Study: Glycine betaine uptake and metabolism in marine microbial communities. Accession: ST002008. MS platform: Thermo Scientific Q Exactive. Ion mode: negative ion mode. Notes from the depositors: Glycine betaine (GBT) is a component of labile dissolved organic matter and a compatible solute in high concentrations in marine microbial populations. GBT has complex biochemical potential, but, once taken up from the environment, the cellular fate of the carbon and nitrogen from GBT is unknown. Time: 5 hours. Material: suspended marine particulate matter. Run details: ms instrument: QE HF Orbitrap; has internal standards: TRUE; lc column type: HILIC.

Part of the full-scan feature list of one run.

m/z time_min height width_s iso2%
336.3271 1.84 1.1e5 7 -
60.9834 1.86 1.1e6 5 -
88.0027 1.86 1.8e5 11 -
63.9994 1.86 1.6e5 13 -
79.9560 1.86 1.6e5 4 -
102.0548 1.86 1.5e5 13 -
128.0341 1.86 1.2e5 23 -
199.1696 1.87 6.4e5 11 -
61.0269 1.87 3.1e5 15 -
215.1647 1.87 2.1e5 8 -
95.9789 1.87 1.7e5 28 -
311.1688 1.87 1.4e5 13 -
163.0615 1.89 1.1e6 6 -
134.0349 1.89 9.9e5 6 -
157.0509 1.89 9.8e5 6 -
159.0667 1.89 9.7e5 7 -
90.0085 1.89 8.4e5 5 -
122.0348 1.89 8.3e5 6 -
110.0347 1.89 7.4e5 6 -
213.0888 1.89 4.8e5 27 -
200.0933 1.89 4.0e5 3 -
134.0713 1.89 3.7e5 6 -
161.0823 1.89 3.3e5 3 -
108.0384 1.89 2.9e5 10 -
160.0619 1.89 2.8e5 8 -
61.0041 1.89 2.6e5 49 -
119.0239 1.89 2.4e5 15 -
142.0399 1.89 2.2e5 6 -
146.0348 1.89 2.2e5 5 -
237.0889 1.89 2.1e5 7 -
188.0569 1.89 1.8e5 6 -
117.0185 1.89 1.4e5 32 -
72.9918 1.89 1.2e5 8 -
185.1539 1.90 4.9e5 6 -
187.1332 1.90 3.3e5 10 -
111.0551 1.92 6.4e5 6 -
148.0619 1.92 1.8e5 9 -
253.1444 1.93 3.9e5 7 -
229.1441 1.93 2.2e5 12 -
209.1541 1.93 2.0e5 8 -
239.9717 1.95 2.5e5 7 -
173.1174 1.97 1.1e6 7 -
87.0075 1.97 1.6e5 55 -
213.1490 1.98 1.9e5 8 -
60.8694 2.00 7.4e5 27 -
177.0912 2.00 3.3e5 7 -
264.0367 2.00 2.1e5 4 -
221.0814 2.01 1.9e5 13 -
235.9843 2.03 3.6e5 5 -
152.0165 2.03 2.5e5 7 -
124.0214 2.03 2.3e5 7 -
199.1333 2.03 2.1e5 15 -
99.0187 2.04 4.0e5 6 -
137.9394 2.04 1.5e5 18 -
159.1017 2.06 6.7e5 7 -
150.0662 2.06 5.3e5 17 -
93.0081 2.06 3.9e5 8 -
69.0081 2.06 3.6e5 7 -
135.0665 2.06 3.6e5 10 -
108.0555 2.06 3.0e5 19 -
304.0681 2.06 2.5e5 6 -
183.0668 2.06 2.5e5 14 -
76.9867 2.06 2.5e5 5 -
173.0460 2.06 1.9e5 16 -
158.0715 2.06 1.7e5 8 -
135.0553 2.06 1.7e5 11 -
61.9986 2.06 1.6e5 7 -
165.0773 2.06 1.5e5 7 -
164.0820 2.06 1.4e5 10 -
169.0862 2.06 1.3e5 10 -
191.1070 2.07 3.1e5 7 -
233.9699 2.07 2.7e5 7 -
227.8542 2.07 2.3e5 19 -
61.0055 2.07 2.2e5 16 -
60.9785 2.07 2.2e5 31 -
141.0003 2.07 1.0e5 16 -
112.9844 2.09 5.6e5 8 -
405.1434 2.09 1.5e5 5 -
157.0113 2.09 1.4e5 6 -
177.0773 2.11 5.0e5 9 -
161.0823 2.11 2.7e5 14 -
160.0619 2.11 1.8e5 7 -
204.0885 2.11 1.7e5 13 -
107.0367 2.11 1.6e5 7 -
125.0344 2.11 1.6e5 14 -
201.1126 2.11 1.6e5 7 -
165.0400 2.12 2.2e5 5 -
195.0657 2.12 2.0e5 6 -
203.0931 2.12 1.2e5 9 -
134.0586 2.12 9.7e4 6 -
61.0173 2.14 5.8e5 6 -
109.0507 2.14 1.8e5 6 -
160.0507 2.14 1.6e5 7 -
125.0596 2.14 1.4e5 6 -
215.1647 2.15 2.5e5 9 -
207.0657 2.15 2.1e5 6 -
247.0044 2.15 1.3e5 5 -
155.0704 2.17 1.4e5 7 -
336.3271 2.17 1.3e5 17 -
184.0969 2.17 1.2e5 5 -
196.0972 2.18 7.4e5 7 -
95.9789 2.18 1.6e5 22 -
168.1022 2.18 1.6e5 5 -
205.1230 2.20 4.4e5 9 -
223.1336 2.20 4.1e5 7 -
199.0063 2.20 3.2e5 8 -
145.0859 2.21 8.6e5 6 -
112.9360 2.21 5.7e5 7 -
185.1175 2.21 4.9e5 7 -
111.0188 2.21 1.7e5 20 -
82.0285 2.23 8.0e5 4 -
68.0129 2.23 7.5e5 4 -
111.0552 2.23 5.2e5 5 -
346.0387 2.23 3.6e5 7 -
268.0955 2.23 3.5e5 9 -
137.0233 2.24 3.1e5 5 -
493.2346 2.24 2.6e5 4 -
180.0327 2.24 2.3e5 8 -
117.0182 2.24 1.5e5 13 -
107.0369 2.24 1.4e5 9 -
141.0003 2.24 9.6e4 10 -
118.0399 2.26 5.9e5 9 -
201.1490 2.26 3.2e5 5 -
227.8508 2.26 2.4e5 22 -
108.0384 2.26 1.3e5 6 -
175.0968 2.27 3.6e5 8 -
186.0587 2.27 1.7e5 4 -
171.0112 2.29 3.6e5 5 -
284.2676 2.29 3.4e5 88 -
129.0546 2.29 2.9e5 6 -
317.0912 2.30 1.9e5 7 -
137.9395 2.30 1.4e5 51 -
92.0493 2.30 1.4e5 6 -
210.1132 2.30 1.3e5 5 -
69.0081 2.32 2.5e5 8 -
242.1761 2.32 1.6e5 13 -
245.1392 2.33 7.9e5 6 -
193.0499 2.33 3.5e5 7 -
139.0060 2.33 1.4e5 5 -
60.9831 2.35 1.2e6 13 -
63.9994 2.35 1.6e5 11 -
171.1018 2.36 8.3e5 16 -
149.0597 2.36 4.0e5 7 -
138.0186 2.36 2.9e5 15 -
154.0864 2.36 2.6e5 25 -
99.9245 2.36 1.3e5 18 -
60.8695 2.38 7.8e5 5 -
60.9746 2.39 1.2e5 5 -
145.0509 2.42 1.2e6 4 -
120.0555 2.42 9.9e5 4 -
133.0508 2.42 7.4e5 4 -
136.0505 2.42 7.4e5 4 -
148.0505 2.42 7.3e5 4 -
199.0969 2.42 5.4e5 10 -
135.0665 2.42 4.6e5 3 -
369.2128 2.42 1.6e5 8 -
133.0396 2.42 1.4e5 5 -
80.9155 2.42 1.3e5 4 -
193.0861 2.42 9.7e4 6 -
325.1859 2.44 2.8e5 7 -
149.0758 2.44 1.6e5 5 -
239.1125 2.44 9.8e4 13 -
191.0311 2.45 7.6e5 7 -
183.1019 2.45 7.3e5 6 -
187.1332 2.45 5.2e5 9 -
104.0163 2.45 4.3e5 5 -
61.0271 2.45 3.3e5 4 -
169.0077 2.45 3.2e5 5 -
102.0548 2.45 1.6e5 33 -
197.0609 2.45 1.2e5 4 -
128.0341 2.45 1.0e5 8 -
61.0173 2.47 5.0e5 15 -
61.0042 2.47 2.4e5 9 -
560.8757 2.47 1.8e5 22 -
246.1497 2.47 1.5e5 6 -
80.0105 2.48 1.9e5 17 -
239.1396 2.48 1.4e5 24 -
82.0285 2.50 1.1e6 7 -
66.0085 2.50 9.3e5 22 -
65.9972 2.50 7.9e5 4 -
111.0552 2.50 7.7e5 5 -
76.9867 2.50 7.7e5 7 -
99.0188 2.50 6.8e5 4 -
95.0238 2.50 6.5e5 8 -
138.0661 2.50 5.8e5 4 -
107.0239 2.50 5.5e5 9 -
114.0184 2.50 4.1e5 4 -
281.1605 2.50 3.5e5 4 -
111.0188 2.50 3.1e5 10 -
74.0234 2.50 2.8e5 22 -
125.0344 2.50 2.0e5 23 -
110.0429 2.50 1.5e5 6 -
72.9919 2.50 1.3e5 7 -
135.0440 2.51 2.8e5 6 -
87.0075 2.53 1.6e5 22 -
61.0027 2.54 3.4e5 22 -
311.1688 2.54 1.4e5 31 -
162.9591 2.54 1.3e5 10 -
100.0028 2.54 9.2e4 9 -
159.0666 2.56 1.0e6 5 -
136.0505 2.56 1.0e6 6 -
148.0506 2.56 1.0e6 6 -
163.0615 2.56 1.0e6 6 -
147.0666 2.56 9.8e5 6 -
186.0778 2.56 9.3e5 6 -
90.0085 2.56 8.8e5 6 -
144.0556 2.56 8.3e5 7 -
150.0663 2.56 8.3e5 6 -
123.0552 2.56 8.3e5 5 -
134.0349 2.56 7.9e5 4 -
60.8694 2.56 7.0e5 15 -
162.0663 2.56 6.9e5 6 -
110.0347 2.56 6.9e5 12 -
175.0617 2.56 6.6e5 6 -
225.0890 2.56 6.0e5 5 -
198.0778 2.56 6.0e5 8 -
172.0620 2.56 5.9e5 8 -
173.0820 2.56 5.3e5 7 -
161.0823 2.56 5.2e5 6 -
116.0243 2.56 4.5e5 9 -
200.0936 2.56 4.3e5 6 -
96.0555 2.56 4.2e5 7 -
190.0727 2.56 4.1e5 9 -
119.0603 2.56 4.0e5 9 -
149.0458 2.56 4.0e5 7 -
97.0395 2.56 3.5e5 7 -
201.0774 2.56 3.4e5 7 -
216.0885 2.56 3.4e5 9 -
135.0553 2.56 3.2e5 10 -
226.1444 2.56 2.8e5 6 -
239.1056 2.56 2.7e5 10 -
204.0887 2.56 2.6e5 14 -
203.0928 2.56 2.4e5 14 -
165.0773 2.56 2.4e5 12 -
187.0615 2.56 2.3e5 19 -
161.0459 2.56 2.3e5 9 -
173.0459 2.56 2.3e5 15 -
174.0777 2.56 2.3e5 9 -
176.0822 2.56 2.1e5 7 -
191.0931 2.56 2.1e5 9 -
158.0714 2.56 2.0e5 8 -
164.0820 2.56 2.0e5 9 -
242.1043 2.56 1.7e5 5 -
151.0615 2.56 1.6e5 9 -
123.0188 2.56 1.0e5 7 -
124.0505 2.57 6.8e5 12 -
177.0773 2.57 5.4e5 6 -
146.0713 2.57 4.9e5 7 -
213.0884 2.57 4.3e5 7 -
134.0713 2.57 4.1e5 15 -
189.0773 2.57 4.0e5 6 -
135.0665 2.57 4.0e5 6 -
162.0775 2.57 3.9e5 7 -
123.0664 2.57 3.9e5 6 -
202.0729 2.57 3.4e5 8 -
184.0620 2.57 3.4e5 8 -
185.0817 2.57 3.2e5 14 -
160.0619 2.57 2.9e5 11 -
121.0395 2.57 2.9e5 18 -
67.0289 2.57 2.8e5 9 -
237.1341 2.57 1.6e5 7 -
63.9994 2.57 1.5e5 24 -
157.0860 2.59 6.2e5 23 -
88.0027 2.62 1.7e5 72 -
115.0389 2.62 1.3e5 36 -
167.0866 2.64 4.8e5 7 -
198.1129 2.64 1.6e5 4 -
140.0706 2.64 1.1e5 4 -
61.0166 2.65 1.1e6 7 -
96.9588 2.65 1.0e6 11 -
169.0861 2.65 8.4e5 5 -
61.0360 2.65 3.6e5 49 -
89.0231 2.65 9.3e4 6 -
473.3107 2.67 2.6e5 4 -
237.1241 2.68 8.9e5 6 -
487.3056 2.68 7.9e5 5 -
74.9895 2.68 6.9e5 4 -
176.0379 2.68 5.9e5 4 -
92.0204 2.68 3.1e5 4 -
93.0001 2.68 3.0e5 5 -
489.3030 2.68 2.2e5 4 -
336.3270 2.68 1.1e5 15 -
143.0703 2.69 8.7e5 4 -
140.0092 2.69 6.4e5 3 -
226.1577 2.69 5.7e5 4 -
129.0545 2.69 5.6e5 4 -
117.0545 2.69 4.5e5 4 -
312.1703 2.69 3.9e5 4 -
201.1125 2.69 3.1e5 5 -
151.0389 2.69 2.7e5 5 -
187.0967 2.69 2.6e5 4 -
263.1346 2.69 2.6e5 8 -
61.0367 2.69 1.8e5 4 -
189.1124 2.69 1.4e5 5 -
227.2013 2.69 1.4e5 13 -
141.0004 2.69 1.1e5 7 -
261.1375 2.71 8.8e5 4 -
569.2649 2.71 5.4e5 7 -
288.1566 2.71 3.8e5 11 -
61.0173 2.72 5.6e5 6 -
159.0666 2.72 5.0e5 8 -
133.0396 2.72 1.8e5 13 -
87.0187 2.72 1.5e5 39 -
131.0352 2.74 7.3e5 4 -
157.0509 2.74 6.2e5 5 -
186.1129 2.74 2.4e5 5 -
213.0886 2.74 2.2e5 5 -
93.0081 2.74 1.8e5 5 -
161.0458 2.74 1.6e5 5 -
90.9701 2.77 1.8e5 20 -
87.0439 2.79 5.6e5 120 -
85.0282 2.79 3.6e5 19 -
162.9591 2.79 2.1e5 52 -
239.1125 2.79 1.0e5 6 -
135.0665 2.80 2.1e5 13 -
60.8693 2.82 7.6e5 7 -
165.0184 2.82 3.7e5 65 -
188.9387 2.82 1.3e5 6 -
128.0341 2.83 1.1e5 10 -
96.9762 2.83 9.9e4 10 -
560.8760 2.86 1.5e5 10 -
121.0283 2.87 6.8e5 12 -
118.0399 2.87 4.6e5 21 -
133.9906 2.90 6.6e5 21 -
61.9983 2.90 2.2e5 12 -
100.0028 2.93 1.3e5 9 -
166.0534 2.96 1.1e6 481 -
74.9925 2.96 1.8e5 14 -
311.1688 2.96 1.1e5 10 -
60.9825 2.98 1.1e6 7 -
337.9060 2.98 9.2e5 201 -
61.1146 2.98 9.1e5 6 -
61.0268 2.98 3.3e5 37 -
122.9663 2.98 1.5e5 35 -
123.9009 2.98 1.3e5 21 -
339.9041 2.99 4.4e5 21 -
99.9246 2.99 1.2e5 12 -
227.8429 3.01 2.1e5 46 -
60.9666 3.04 8.9e5 5 -
80.9155 3.04 1.2e5 17 -
65.9972 3.05 1.9e5 7 -
239.1397 3.05 1.4e5 14 -
133.0590 3.05 1.3e5 8 -
188.9387 3.07 1.8e5 24 -
117.0184 3.07 9.6e4 8 -
145.0509 3.09 1.0e6 9 -
92.0241 3.09 9.9e5 8 -
65.0133 3.09 9.6e5 6 -
163.0615 3.09 8.0e5 5 -
68.0129 3.09 7.6e5 6 -
136.0505 3.09 7.1e5 6 -
131.0352 3.09 7.0e5 5 -
148.0505 3.09 6.8e5 5 -
133.0508 3.09 6.4e5 5 -
159.0666 3.09 5.9e5 5 -
110.0347 3.09 5.7e5 4 -
150.0663 3.09 5.7e5 9 -
66.0085 3.09 5.4e5 5 -
147.0666 3.09 5.1e5 9 -
177.0773 3.09 4.5e5 5 -
107.0239 3.09 4.4e5 6 -
138.0661 3.09 3.9e5 6 -
173.0823 3.09 3.8e5 7 -
134.0714 3.09 3.2e5 7 -
122.0348 3.09 3.1e5 11 -
121.0395 3.09 2.8e5 6 -
96.0555 3.09 2.6e5 12 -
162.0775 3.09 2.6e5 11 -
108.0554 3.09 2.4e5 7 -
111.0188 3.09 1.8e5 14 -
119.0603 3.09 1.7e5 7 -
87.0075 3.09 1.2e5 9 -
239.1062 3.09 9.4e4 14 -
158.0073 3.10 4.7e5 72 -
210.0589 3.10 2.9e5 25 -
157.0114 3.12 1.3e5 13 -
87.0187 3.12 1.2e5 15 -
173.0458 3.12 9.6e4 8 -
72.9919 3.13 1.6e5 10 -
213.5132 3.13 1.3e5 12 -
96.9762 3.13 1.1e5 22 -
100.9844 3.15 2.4e5 80 -
227.8379 3.15 2.1e5 28 -
384.9633 3.15 9.1e4 6 -
157.0510 3.16 4.9e5 14 -
107.0369 3.16 1.3e5 12 -
61.9983 3.18 1.9e5 13 -
95.9789 3.21 1.8e5 81 -
311.1687 3.21 1.5e5 9 -
96.0079 3.22 1.2e5 17 -
61.0269 3.24 3.0e5 27 -
145.0508 3.27 7.9e5 4 -
121.0508 3.27 5.4e5 7 -
123.0552 3.27 4.6e5 6 -
186.0778 3.27 3.9e5 8 -
147.0666 3.27 3.8e5 5 -
157.0509 3.27 3.8e5 7 -
162.0663 3.27 2.6e5 7 -
132.0556 3.29 1.1e6 5 -
60.9666 3.29 1.0e6 5 -
